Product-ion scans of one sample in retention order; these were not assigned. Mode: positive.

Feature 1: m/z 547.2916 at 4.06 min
{"peaks": {"124.0382": 8, "133.0827": 6, "148.1107": 9, "168.1025": 11, "180.1050": 21, "181.1040": 8, "209.0950": 6, "246.0785": 6, "283.1238": 10, "293.1804": 8, "302.1390": 6, "319.1625": 7, "354.1122": 8, "387.1072": 6, "401.1974": 6, "416.1933": 7, "419.1809": 7, "431.1294": 6, "456.7142": 6, "457.1467": 7, "472.2115": 6, "516.2537": 7, "517.1646": 6, "528.2035": 6, "529.2043": 6, "532.1479": 6, "545.2868": 21, "547.2928": 100}}

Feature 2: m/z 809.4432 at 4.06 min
{"peaks": {"169.0977": 6, "507.3097": 6, "597.2613": 5, "624.7780": 7, "657.6773": 6, "766.6968": 5, "806.4313": 14, "806.7570": 5, "806.9481": 14, "807.3557": 8, "807.4565": 16, "809.4427": 100}}

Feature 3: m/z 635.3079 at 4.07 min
{"peaks": {"87.0406": 1, "89.0579": 2, "110.0701": 1, "133.0833": 1, "138.0899": 1, "180.1033": 2, "199.1173": 1, "229.1507": 1, "270.1828": 3, "303.1752": 1, "343.1291": 14, "344.1307": 7, "450.1982": 2, "492.2178": 1, "510.2233": 100, "511.2268": 31, "512.2301": 4, "513.2262": 1, "635.3080": 34}}

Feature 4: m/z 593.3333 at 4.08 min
{"peaks": {"83.0837": 2, "124.0723": 2, "126.0893": 1, "166.0847": 4, "180.1001": 5, "187.1470": 1, "229.1523": 5, "301.1563": 3, "303.1639": 2, "343.1659": 7, "344.1714": 12, "345.1791": 62, "345.2559": 1, "346.1822": 10, "438.2419": 2, "464.2073": 1, "466.2388": 5, "467.2333": 2, "468.1900": 3, "468.2495": 100, "469.2539": 39, "470.2654": 41, "471.2696": 13, "472.1913": 1, "472.2674": 2, "563.3203": 2, "591.3168": 7, "593.3326": 95}}

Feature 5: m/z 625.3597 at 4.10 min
{"peaks": {"180.1006": 2, "289.1558": 2, "301.1533": 7, "329.1479": 4, "331.9539": 2, "343.1647": 9, "344.1731": 27, "345.1765": 6, "351.9590": 2, "393.9681": 4, "413.9749": 2, "415.9725": 2, "455.9875": 3, "466.2339": 2, "467.2376": 2, "468.2489": 66, "469.2536": 22, "470.2570": 4, "475.9935": 3, "477.9880": 6, "540.0070": 17, "541.0103": 3, "558.0166": 5, "593.3339": 41, "594.3362": 17, "595.3359": 3, "622.0291": 100, "623.0314": 24}}

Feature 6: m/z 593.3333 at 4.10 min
{"peaks": {"126.0903": 1, "180.1012": 2, "271.1419": 2, "301.1505": 1, "325.1591": 2, "327.1676": 1, "343.1656": 62, "344.1722": 100, "345.1779": 43, "346.1805": 7, "466.2327": 2, "468.1928": 1, "468.2493": 58, "469.2532": 30, "470.2624": 22, "471.2681": 6, "472.2703": 1, "591.3173": 6, "593.3327": 75}}

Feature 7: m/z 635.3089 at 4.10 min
{"peaks": {"110.0698": 5, "120.0806": 4, "159.0865": 4, "166.0844": 7, "175.1152": 3, "180.0993": 9, "191.0734": 3, "192.1056": 3, "192.1438": 4, "222.0779": 3, "270.1861": 5, "301.1519": 4, "343.1265": 24, "352.1471": 3, "389.1894": 4, "430.6757": 4, "437.1903": 3, "478.1912": 3, "480.2079": 3, "493.1745": 3, "510.2241": 100, "511.2257": 32, "512.2265": 5, "537.3419": 3, "572.2160": 4, "609.2989": 3, "632.3052": 3, "635.3079": 35}}

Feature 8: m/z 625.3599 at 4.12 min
{"peaks": {"180.1003": 2, "289.1528": 1, "301.1536": 6, "302.1571": 1, "303.1644": 1, "329.1491": 4, "343.1655": 8, "344.1732": 21, "345.1779": 3, "393.9688": 2, "413.9742": 2, "455.9875": 2, "466.2353": 2, "467.2392": 1, "468.2494": 79, "469.2525": 28, "470.2576": 5, "475.9952": 2, "477.9878": 5, "540.0059": 11, "541.0063": 3, "558.0194": 4, "593.3325": 71, "594.3358": 27, "595.3379": 6, "622.0293": 100, "623.0307": 24, "625.3647": 2}}

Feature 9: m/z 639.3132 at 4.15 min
{"peaks": {"120.0767": 5, "180.1006": 7, "224.0615": 7, "275.1736": 5, "303.1675": 5, "335.1190": 5, "344.1724": 6, "345.1507": 26, "376.1181": 6, "389.1441": 44, "390.1499": 9, "470.2525": 16, "471.2459": 7, "496.2118": 4, "514.2271": 100, "515.2253": 16, "516.2312": 7, "524.0997": 5, "524.1836": 6, "595.3512": 18, "596.3286": 6, "602.0128": 5, "617.3292": 11, "618.3326": 7, "619.3113": 8, "620.3088": 9, "637.2970": 7, "639.3121": 38}}

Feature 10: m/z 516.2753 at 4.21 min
{"peaks": {"98.0959": 2, "117.0696": 1, "124.0764": 1, "126.0907": 2, "134.0634": 1, "161.1318": 1, "168.0972": 1, "177.0905": 1, "180.1000": 4, "189.1272": 1, "191.0955": 1, "225.0689": 1, "298.1321": 1, "301.1479": 1, "303.1335": 1, "388.1772": 2, "396.1618": 1, "396.3250": 35, "397.3287": 11, "398.3460": 1, "412.3158": 1, "418.3039": 1, "419.3073": 1, "434.3011": 1, "436.3240": 1, "513.2753": 1, "514.2381": 1, "516.2747": 100}}

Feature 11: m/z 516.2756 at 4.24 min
{"peaks": {"83.0851": 2, "114.0564": 1, "135.1141": 1, "139.1103": 1, "173.1333": 1, "177.1026": 1, "180.0990": 3, "208.0976": 2, "275.1748": 1, "308.1223": 2, "327.1060": 1, "363.1346": 1, "373.1675": 1, "388.1783": 1, "389.1886": 1, "395.2027": 1, "396.3272": 30, "397.3293": 9, "398.3328": 1, "417.1640": 1, "454.1759": 1, "501.1797": 1, "513.2733": 1, "514.2598": 1, "516.2748": 100}}

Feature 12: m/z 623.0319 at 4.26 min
{"peaks": {"125.9909": 5, "289.9405": 7, "301.1531": 5, "331.9549": 9, "343.1645": 6, "344.1717": 16, "393.9702": 17, "395.9644": 5, "413.9758": 8, "415.9696": 14, "455.9870": 17, "457.9787": 4, "466.2323": 5, "468.2478": 38, "469.2531": 10, "475.9932": 18, "477.9901": 36, "540.0056": 98, "541.0085": 12, "558.0172": 35, "593.3341": 25, "594.3364": 6, "623.0313": 100}}

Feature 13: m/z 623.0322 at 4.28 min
{"peaks": {"289.9428": 5, "291.9382": 4, "331.9541": 6, "351.9572": 5, "353.9531": 4, "373.9635": 4, "393.9691": 17, "413.9764": 11, "415.9712": 15, "455.9858": 15, "457.9882": 5, "466.2340": 4, "468.2515": 6, "475.9940": 21, "477.9877": 32, "540.0049": 82, "541.0124": 10, "558.0169": 27, "593.3339": 4, "623.0306": 100}}

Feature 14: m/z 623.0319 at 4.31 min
{"peaks": {"331.9525": 6, "353.9517": 3, "393.9686": 16, "413.9738": 11, "415.9727": 12, "455.9869": 11, "457.9799": 5, "475.9917": 13, "477.9902": 27, "478.9859": 4, "540.0057": 83, "541.0090": 7, "558.0163": 32, "559.0172": 4, "623.0328": 100}}

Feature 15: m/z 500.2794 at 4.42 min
{"peaks": {"84.0795": 1, "95.0859": 1, "103.0534": 1, "121.0608": 1, "130.0845": 1, "147.1164": 1, "148.0764": 3, "161.0657": 1, "180.1027": 5, "199.1474": 1, "273.1246": 2, "275.2292": 1, "283.1142": 1, "300.1595": 1, "313.1665": 1, "333.1436": 3, "334.1468": 1, "341.1059": 1, "343.2009": 1, "347.1531": 1, "380.3310": 81, "381.3345": 18, "382.3404": 4, "399.3423": 2, "459.1248": 1, "498.2325": 1, "498.3119": 2, "500.2800": 100}}

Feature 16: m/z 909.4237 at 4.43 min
{"peaks": {"166.0884": 4, "229.1531": 4, "269.0768": 4, "413.2018": 4, "643.2534": 4, "742.5413": 5, "863.4642": 5, "906.4189": 4, "906.5243": 4, "909.4288": 100}}

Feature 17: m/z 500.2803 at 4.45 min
{"peaks": {"84.0788": 1, "98.0961": 1, "126.0910": 1, "138.0624": 1, "155.0817": 1, "168.0984": 1, "177.0143": 1, "180.0999": 1, "196.1389": 1, "197.1331": 1, "203.0761": 1, "227.1145": 1, "293.1907": 1, "297.1227": 1, "303.1662": 2, "317.1364": 1, "345.1917": 1, "380.3302": 82, "381.3340": 28, "382.3362": 2, "394.2470": 1, "399.7622": 1, "403.1865": 1, "419.2915": 1, "451.2469": 2, "452.2446": 2, "457.1581": 1, "500.2812": 100}}

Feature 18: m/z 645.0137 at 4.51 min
{"peaks": {"117.0705": 34, "180.1004": 96, "181.0875": 37, "197.0841": 38, "210.1134": 63, "232.1268": 36, "335.1961": 80, "341.2093": 44, "371.1757": 41, "476.1274": 43, "500.2439": 41, "520.2682": 33, "578.8799": 34, "591.2875": 48, "622.0295": 55, "626.3323": 33, "629.2906": 45, "643.3424": 46, "645.0193": 100}}

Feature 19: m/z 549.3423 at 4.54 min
{"peaks": {"79.0564": 2, "159.1158": 3, "166.0848": 3, "180.1006": 6, "226.0428": 2, "236.0672": 2, "257.1618": 4, "271.1417": 3, "292.1054": 3, "293.2109": 3, "299.1385": 3, "299.1738": 58, "300.1822": 100, "301.1886": 56, "302.1887": 7, "336.3260": 3, "345.1334": 3, "356.2660": 3, "357.1054": 3, "424.2585": 48, "425.2636": 25, "426.2770": 45, "427.2781": 10, "469.2483": 3, "546.3516": 4, "547.3514": 10, "547.3910": 5, "549.3428": 66}}

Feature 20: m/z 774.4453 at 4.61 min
{"peaks": {"126.0881": 6, "166.0844": 9, "180.1028": 11, "181.1046": 9, "337.1391": 5, "345.1789": 6, "357.1361": 7, "357.1800": 14, "443.2400": 9, "458.1854": 5, "461.1285": 7, "461.1657": 7, "478.2172": 7, "479.1364": 6, "482.2656": 17, "594.2645": 6, "595.2272": 6, "649.3623": 30, "650.3597": 14, "651.3523": 6, "656.1183": 5, "741.2513": 8, "772.4824": 6, "774.4412": 100}}

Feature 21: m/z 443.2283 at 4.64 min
{"peaks": {"125.0955": 87, "136.0713": 100, "161.1332": 86, "166.0896": 79, "168.0980": 100, "188.0787": 76, "226.1206": 66, "229.0784": 69, "247.0804": 68, "253.1194": 60, "255.2127": 67, "258.1117": 68, "273.1050": 61, "291.0673": 75, "295.1523": 69, "308.0676": 65, "330.1174": 99, "351.1858": 93, "369.1843": 75, "400.2865": 71}}

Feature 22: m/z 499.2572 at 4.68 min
{"peaks": {"130.0579": 2, "147.0754": 2, "171.0846": 2, "180.1014": 8, "189.0682": 2, "208.0927": 6, "217.0768": 2, "251.0946": 21, "267.1227": 2, "269.1052": 61, "270.1066": 8, "281.0265": 2, "285.1844": 2, "287.1157": 82, "288.1165": 15, "289.1174": 4, "291.1106": 2, "303.1535": 2, "305.1254": 100, "305.1799": 2, "306.1297": 17, "323.1406": 6, "325.1421": 4, "342.3115": 2, "348.1751": 2, "390.0934": 2, "497.2252": 4, "499.2559": 18}}

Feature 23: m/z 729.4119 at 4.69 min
{"peaks": {"129.0565": 6, "137.0617": 6, "180.0997": 10, "269.1064": 7, "287.1251": 6, "305.1271": 24, "436.1986": 5, "471.2445": 6, "499.2581": 100, "500.2585": 37, "501.2525": 6, "506.2633": 5, "571.1525": 6, "593.3463": 5, "613.7402": 5, "652.2988": 6, "697.7239": 5}}

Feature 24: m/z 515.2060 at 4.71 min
{"peaks": {"80.0522": 9, "99.9835": 6, "107.0843": 6, "120.0817": 14, "137.0941": 8, "142.9367": 100, "144.9375": 8, "156.0762": 7, "175.1135": 7, "201.0900": 6, "212.1381": 6, "224.1287": 7, "268.1369": 6, "277.0995": 9, "293.1844": 9, "301.1520": 7, "318.1183": 7, "331.1556": 7, "335.2110": 8, "395.2551": 25, "421.1877": 6, "435.2488": 7, "464.1075": 6, "481.2526": 6, "515.2033": 32}}

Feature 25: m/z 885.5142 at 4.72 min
{"peaks": {"180.0982": 19, "181.0486": 10, "191.0890": 7, "320.0620": 5, "417.2784": 7, "468.2541": 12, "507.1367": 6, "554.1777": 6, "582.3348": 6, "591.3107": 6, "595.3589": 8, "739.3326": 5, "758.4020": 5, "759.4114": 5, "760.4271": 16, "761.4356": 8, "881.4745": 8, "882.4963": 8, "883.2548": 6, "883.4955": 27, "885.5129": 100}}

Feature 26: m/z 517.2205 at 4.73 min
{"peaks": {"133.0839": 6, "142.9370": 100, "149.1327": 5, "180.1016": 13, "207.0502": 7, "212.0698": 6, "243.1765": 8, "315.1594": 5, "349.1878": 7, "354.9034": 6, "394.3284": 6, "395.2488": 12, "397.2741": 7, "485.3721": 11, "503.3816": 6, "515.2129": 7, "515.2889": 11}}

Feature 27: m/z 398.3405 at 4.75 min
{"peaks": {"98.0949": 4, "396.3250": 14, "398.3413": 100}}

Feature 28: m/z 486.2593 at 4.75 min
{"peaks": {"121.1019": 4, "126.0891": 5, "140.1046": 12, "149.0594": 3, "180.1024": 10, "182.0805": 13, "211.1253": 3, "227.1163": 5, "273.1261": 6, "285.1217": 12, "286.1279": 4, "287.1324": 4, "288.1446": 5, "301.1526": 15, "302.1592": 3, "303.1689": 4, "329.1505": 14, "330.1532": 5, "343.1646": 8, "345.1425": 37, "346.1509": 38, "347.1516": 7, "359.1603": 6, "360.1656": 5, "361.1746": 100, "362.1761": 18, "426.2382": 17, "486.2621": 83}}

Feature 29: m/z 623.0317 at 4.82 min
{"peaks": {"89.0578": 4, "289.9431": 5, "290.9287": 4, "291.9369": 5, "331.9550": 6, "351.9593": 5, "353.9538": 4, "393.9687": 15, "413.9735": 6, "415.9714": 9, "455.9865": 9, "475.9919": 16, "477.9885": 24, "478.9772": 4, "540.0060": 76, "541.0079": 10, "558.0181": 26, "623.0334": 100}}

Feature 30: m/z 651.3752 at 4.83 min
{"peaks": {"83.0839": 4, "102.0672": 9, "150.0901": 7, "166.0873": 5, "168.1036": 5, "177.1081": 6, "180.1020": 6, "234.1079": 6, "275.1761": 9, "299.1396": 4, "341.1858": 8, "343.1629": 5, "381.1775": 5, "383.1940": 12, "401.2067": 22, "466.2661": 17, "467.2708": 7, "482.2626": 5, "484.2880": 6, "508.2789": 34, "509.2875": 7, "524.2704": 10, "525.2773": 8, "526.2910": 100, "527.2941": 24, "528.2969": 7, "591.3555": 6, "651.3737": 56}}

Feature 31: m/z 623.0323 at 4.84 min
{"peaks": {"89.0584": 7, "102.0667": 5, "124.0784": 4, "133.0842": 9, "144.0748": 4, "166.0860": 5, "177.1107": 8, "210.1162": 4, "289.9384": 6, "331.9469": 8, "333.9466": 5, "351.9590": 5, "373.9657": 4, "393.9691": 21, "413.9759": 10, "415.9743": 8, "455.9897": 15, "457.9861": 7, "475.9915": 16, "477.9866": 35, "540.0062": 87, "541.0077": 14, "558.0159": 23, "623.0314": 100}}

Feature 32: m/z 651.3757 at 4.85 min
{"peaks": {"89.0590": 12, "102.0676": 9, "133.0826": 9, "144.0742": 8, "234.1087": 14, "275.1707": 6, "343.1666": 15, "365.1864": 7, "383.1952": 27, "384.1927": 6, "401.2051": 31, "402.2074": 10, "466.2679": 19, "467.2729": 8, "468.2539": 7, "485.2839": 7, "490.2708": 10, "508.2823": 40, "509.2892": 6, "512.2778": 6, "513.2888": 9, "524.2720": 25, "525.2933": 8, "526.2900": 100, "527.2928": 51, "528.2980": 9, "591.3539": 7, "651.3747": 52}}

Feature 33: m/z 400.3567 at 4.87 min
{"peaks": {"98.0948": 4, "398.3409": 16, "400.3564": 100}}

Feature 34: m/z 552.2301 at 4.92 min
{"peaks": {"73.0264": 6, "80.0518": 5, "87.0446": 5, "89.0576": 12, "124.0775": 7, "133.0838": 15, "135.1126": 5, "149.1333": 5, "177.1112": 7, "357.2788": 10, "395.2241": 52, "396.2304": 14, "413.2357": 100, "414.2391": 21, "431.2459": 42, "432.2517": 10, "449.2566": 20, "450.2625": 6, "493.1918": 35, "494.1975": 11, "495.1949": 6, "511.2021": 70, "512.2072": 17, "513.2021": 7, "529.2105": 51, "530.2150": 13, "531.2199": 5, "547.2241": 10}}

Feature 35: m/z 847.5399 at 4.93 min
{"peaks": {"133.0839": 5, "135.1143": 3, "155.0668": 2, "175.1459": 2, "177.1120": 2, "195.1375": 2, "215.1806": 3, "217.2003": 1, "244.2066": 2, "275.1977": 2, "339.2686": 14, "340.2718": 3, "357.2772": 100, "358.2830": 27, "359.2856": 6, "371.1839": 1, "389.2187": 3, "469.1727": 4, "470.1716": 2, "471.1815": 2, "517.2197": 6, "518.2298": 2, "519.2210": 2, "555.2982": 2, "595.3453": 2, "644.1803": 2, "664.5688": 1, "725.2994": 2}}

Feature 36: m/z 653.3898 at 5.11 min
{"peaks": {"89.0586": 16, "102.0673": 7, "126.0924": 4, "127.0950": 4, "133.0826": 6, "134.0926": 4, "144.0748": 5, "168.1019": 4, "176.1080": 4, "177.1057": 4, "194.1168": 7, "218.1127": 6, "219.1209": 4, "227.1013": 4, "236.1279": 100, "237.1325": 7, "293.1866": 5, "317.1876": 4, "361.2107": 41, "362.2143": 7, "471.1598": 3, "596.3752": 4, "609.2465": 3, "651.3491": 4}}

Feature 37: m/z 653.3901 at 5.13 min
{"peaks": {"89.0580": 3, "99.8538": 2, "126.0898": 5, "133.0798": 3, "134.0965": 4, "168.0972": 3, "176.1083": 3, "218.1177": 7, "236.1270": 100, "237.1297": 18, "238.1010": 3, "302.1925": 3, "312.9595": 2, "326.1131": 2, "337.1569": 2, "345.7767": 3, "361.2101": 28, "362.2185": 7, "363.2206": 3, "376.6738": 2, "500.0789": 2}}

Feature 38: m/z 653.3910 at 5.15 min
{"peaks": {"89.0580": 1, "126.0887": 2, "133.0851": 2, "134.0964": 2, "168.1030": 4, "176.1083": 3, "177.1085": 2, "211.1453": 1, "218.1193": 2, "236.1271": 100, "237.1318": 11, "238.1308": 1, "293.1835": 3, "319.1958": 1, "343.1939": 1, "361.2103": 29, "362.2146": 4, "363.2236": 1, "470.2616": 1, "481.2480": 1, "596.3537": 1}}

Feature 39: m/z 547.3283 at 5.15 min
{"peaks": {"126.0873": 4, "255.1480": 23, "256.1503": 7, "326.1517": 4, "422.2445": 100, "423.2445": 19, "485.2019": 4, "492.1739": 4, "505.2421": 4, "513.2722": 4, "527.3061": 4, "544.3248": 5, "545.3443": 13, "547.3351": 17}}

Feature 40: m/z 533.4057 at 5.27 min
{"peaks": {"130.9992": 7, "149.1276": 5, "173.1332": 6, "175.1162": 16, "176.1199": 9, "216.9372": 6, "309.1035": 6, "313.1196": 5, "341.2909": 5, "357.1569": 6, "499.3652": 5, "531.2695": 5, "531.3424": 10, "533.4065": 100}}

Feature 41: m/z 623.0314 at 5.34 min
{"peaks": {"287.9468": 3, "289.9425": 4, "331.9551": 6, "351.9546": 6, "373.9620": 4, "393.9694": 14, "395.9662": 4, "413.9747": 9, "415.9709": 13, "455.9848": 15, "457.9814": 4, "475.9914": 16, "477.9877": 32, "478.9846": 4, "540.0062": 80, "541.0085": 10, "558.0173": 31, "559.0221": 4, "623.0311": 100}}

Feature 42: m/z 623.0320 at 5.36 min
{"peaks": {"289.9435": 6, "331.9541": 8, "351.9614": 4, "373.9633": 6, "393.9709": 15, "413.9770": 12, "415.9703": 10, "455.9879": 12, "457.9828": 4, "475.9947": 16, "477.9882": 34, "478.9876": 5, "496.0049": 4, "540.0048": 80, "541.0067": 7, "558.0152": 25, "623.0317": 100}}

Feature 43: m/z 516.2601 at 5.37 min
{"peaks": {"123.0806": 3, "180.1016": 9, "217.0375": 3, "217.1192": 6, "259.1740": 3, "324.2154": 3, "349.1447": 4, "351.1526": 3, "361.6677": 3, "367.1467": 3, "413.2339": 4, "429.2261": 26, "430.2354": 7, "431.2473": 5, "432.2469": 4, "433.2228": 4, "447.2431": 37, "448.2418": 5, "449.2538": 16, "450.2590": 3, "465.2525": 100, "466.2597": 19, "467.2702": 5}}

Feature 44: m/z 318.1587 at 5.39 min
{"peaks": {"83.0850": 3, "120.0790": 3, "126.0885": 2, "138.0918": 4, "148.0754": 3, "162.0878": 3, "180.1008": 100, "181.1033": 11, "202.0380": 2, "206.0481": 35, "207.0482": 5, "222.0421": 4, "224.0589": 28, "225.0614": 3, "242.0687": 28, "243.0736": 3, "246.0572": 3}}

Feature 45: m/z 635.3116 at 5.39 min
{"peaks": {"138.0928": 4, "142.9343": 4, "177.1115": 5, "180.1012": 16, "224.0569": 6, "331.1316": 35, "332.1391": 11, "333.1343": 6, "343.0976": 4, "343.1374": 8, "349.1455": 78, "350.1464": 15, "351.1491": 4, "351.1890": 6, "362.8860": 4, "367.1536": 100, "368.1550": 18, "385.1403": 13, "403.1540": 10, "456.2141": 35, "457.2143": 13, "466.2321": 7, "474.2401": 6, "510.2290": 66, "511.2253": 22, "592.2988": 5, "633.3065": 5, "635.3105": 55}}

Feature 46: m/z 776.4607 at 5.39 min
{"peaks": {"180.1011": 71, "181.1029": 10, "304.1811": 2, "305.1855": 19, "359.1942": 15, "359.2878": 3, "470.2813": 3, "484.2804": 100, "485.2842": 38, "486.2803": 3, "487.2845": 3, "528.9766": 3, "539.2114": 2, "774.4254": 3}}

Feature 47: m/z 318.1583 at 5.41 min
{"peaks": {"110.0927": 3, "120.0767": 2, "126.0909": 3, "136.1079": 4, "137.0578": 3, "138.0915": 7, "180.1006": 100, "181.1027": 12, "182.1118": 2, "206.0478": 42, "207.0524": 5, "224.0573": 22, "225.0580": 3, "242.0692": 14, "243.0658": 2, "254.0668": 4, "271.2082": 2}}

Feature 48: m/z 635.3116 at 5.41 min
{"peaks": {"142.9369": 8, "180.1010": 14, "242.0752": 9, "296.9292": 5, "331.1326": 46, "332.1338": 17, "343.1372": 7, "349.1407": 100, "351.1517": 10, "353.1366": 5, "361.1397": 8, "367.1524": 100, "368.1551": 14, "379.1479": 5, "385.1423": 9, "386.1434": 5, "418.1598": 5, "456.2159": 55, "457.2108": 7, "510.2287": 63, "511.2286": 23, "565.2238": 5, "605.2617": 5, "619.3064": 5, "632.3638": 6, "633.3214": 5, "633.3612": 6, "635.3036": 26}}

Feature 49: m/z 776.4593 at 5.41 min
{"peaks": {"161.1340": 3, "168.0992": 3, "180.1005": 67, "181.1033": 9, "182.1102": 3, "303.1668": 4, "305.1831": 26, "306.1902": 3, "359.1949": 9, "484.2793": 100, "485.2841": 23, "486.2844": 6, "487.2875": 3, "630.7314": 3}}

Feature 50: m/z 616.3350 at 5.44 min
{"peaks": {"124.0807": 5, "142.9427": 7, "180.1002": 7, "202.0836": 22, "221.1336": 6, "247.0681": 5, "305.1797": 7, "315.1648": 100, "316.1709": 16, "327.1690": 43, "331.2836": 6, "424.2079": 7, "475.3127": 6, "551.1922": 7, "555.2896": 7, "560.2736": 5, "565.3467": 7, "573.3145": 10, "579.3068": 6, "591.3199": 24, "595.2484": 5, "613.2543": 7, "614.2289": 7, "614.3267": 8, "614.3619": 7, "614.4515": 6}}

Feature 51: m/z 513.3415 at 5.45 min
{"peaks": {"91.0517": 3, "119.0884": 3, "147.1150": 3, "164.0677": 3, "180.1015": 8, "184.0219": 2, "206.0521": 2, "301.1147": 2, "331.1261": 2, "367.1523": 6, "368.1669": 2, "413.2225": 2, "413.2633": 3, "429.2302": 27, "430.2339": 3, "431.2409": 3, "447.2405": 31, "448.2393": 3, "451.1135": 2, "465.2517": 100, "466.2560": 13, "467.2619": 4, "473.3146": 2, "474.2146": 2, "483.2588": 2}}

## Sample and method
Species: Homo sapiens
Acquired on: maXis
Preparation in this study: Fecal extracts analysed by C18 reversed-phase UHPLC coupled to a high-resolution Q-Exactive mass spectrometer.
Run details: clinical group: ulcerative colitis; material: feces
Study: IBD Severity Part 2 Human Samples
